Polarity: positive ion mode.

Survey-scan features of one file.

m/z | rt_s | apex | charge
200.972 | 42 | 2.7e2 | -
111.010 | 42 | 2.7e2 | -
114.988 | 42 | 1.7e2 | -
184.960 | 42 | 1.5e2 | -
224.989 | 42 | 1.4e2 | -
642.873 | 42 | 1.4e2 | -
268.947 | 42 | 1.1e2 | -
670.842 | 42 | 1.0e2 | -
201.972 | 42 | 9.3e1 | -
526.903 | 42 | 7.1e1 | -
109.999 | 43 | 7.8e2 | -
213.914 | 43 | 2.7e2 | -
112.006 | 43 | 2.7e2 | -
640.879 | 43 | 2.1e2 | -
639.881 | 43 | 1.7e2 | -
382.927 | 43 | 1.7e2 | -
413.881 | 43 | 1.6e2 | -
641.873 | 43 | 1.6e2 | -
671.832 | 43 | 1.5e2 | -
225.988 | 43 | 1.3e2 | -
129.039 | 43 | 1.2e2 | -
151.035 | 43 | 1.1e2 | -
383.927 | 43 | 1.1e2 | -
112.969 | 43 | 9.2e1 | -
202.971 | 43 | 8.8e1 | -
672.827 | 43 | 8.7e1 | -
643.857 | 43 | 7.3e1 | -
182.960 | 43 | 3.7e2 | -
140.961 | 43 | 2.6e2 | -
254.940 | 43 | 2.0e2 | -
214.915 | 43 | 7.9e1 | -
444.833 | 43 | 6.8e1 | -
258.900 | 46 | 1.6e2 | -
746.682 | 46 | 1.2e2 | -
428.820 | 46 | 1.0e2 | -
898.641 | 46 | 9.2e1 | -
664.730 | 46 | 8.5e1 | -
646.750 | 46 | 8.4e1 | -
342.862 | 46 | 7.8e1 | -
510.779 | 47 | 4.2e2 | -
512.778 | 47 | 1.7e2 | -
830.648 | 47 | 1.1e2 | -
680.699 | 47 | 1.0e2 | -
1016.540 | 47 | 8.4e1 | -
764.660 | 47 | 7.8e1 | -
290.843 | 47 | 2.3e3 | -
206.879 | 47 | 1.5e3 | -
526.751 | 47 | 5.3e2 | 1
442.792 | 47 | 4.8e2 | -
190.911 | 47 | 3.5e2 | -
358.833 | 47 | 2.3e2 | -
124.923 | 47 | 2.1e2 | -
444.793 | 47 | 1.7e2 | -
762.664 | 47 | 1.3e2 | -
360.829 | 47 | 8.1e1 | -
932.579 | 47 | 7.9e1 | -
752.649 | 47 | 7.9e1 | -
1004.529 | 47 | 7.1e1 | -
1082.524 | 47 | 6.8e1 | 1
122.921 | 48 | 1.1e3 | -
292.844 | 48 | 7.9e2 | -
542.727 | 48 | 4.4e2 | -
458.766 | 48 | 4.1e2 | -
544.723 | 48 | 2.4e2 | -
374.808 | 48 | 1.1e2 | -
212.844 | 48 | 2.7e2 | -
185.031 | 49 | 6.3e2 | -
175.117 | 49 | 1.9e2 | -
222.027 | 49 | 1.5e2 | -
105.111 | 49 | 1.0e2 | -
147.075 | 50 | 4.3e2 | -
184.072 | 50 | 1.7e2 | -
310.822 | 50 | 1.3e2 | -
305.135 | 50 | 1.1e2 | -
130.046 | 51 | 4.4e2 | -
148.056 | 51 | 6.0e2 | -
258.113 | 51 | 1.3e2 | -
104.070 | 51 | 1.2e2 | -
102.054 | 51 | 1.1e2 | -
219.026 | 52 | 1.4e2 | -
118.085 | 52 | 7.0e1 | -
203.051 | 53 | 1.3e2 | -
455.113 | 53 | 3.5e2 | -
439.137 | 53 | 1.0e2 | -
138.051 | 54 | 3.4e2 | -
293.062 | 55 | 4.1e2 | -
263.014 | 55 | 4.5e2 | -
116.067 | 55 | 3.9e2 | -
247.042 | 55 | 2.5e2 | -
427.096 | 55 | 1.1e2 | -
1407.420 | 56 | 1.2e2 | -
365.098 | 56 | 1.1e3 | -
543.127 | 56 | 7.4e2 | 1
382.079 | 56 | 5.7e2 | -
325.108 | 56 | 4.9e2 | 1
383.078 | 56 | 4.6e2 | 1
335.062 | 56 | 4.2e2 | -
343.122 | 56 | 3.0e2 | -
723.193 | 56 | 3.0e2 | 1
490.176 | 56 | 1.8e2 | 1
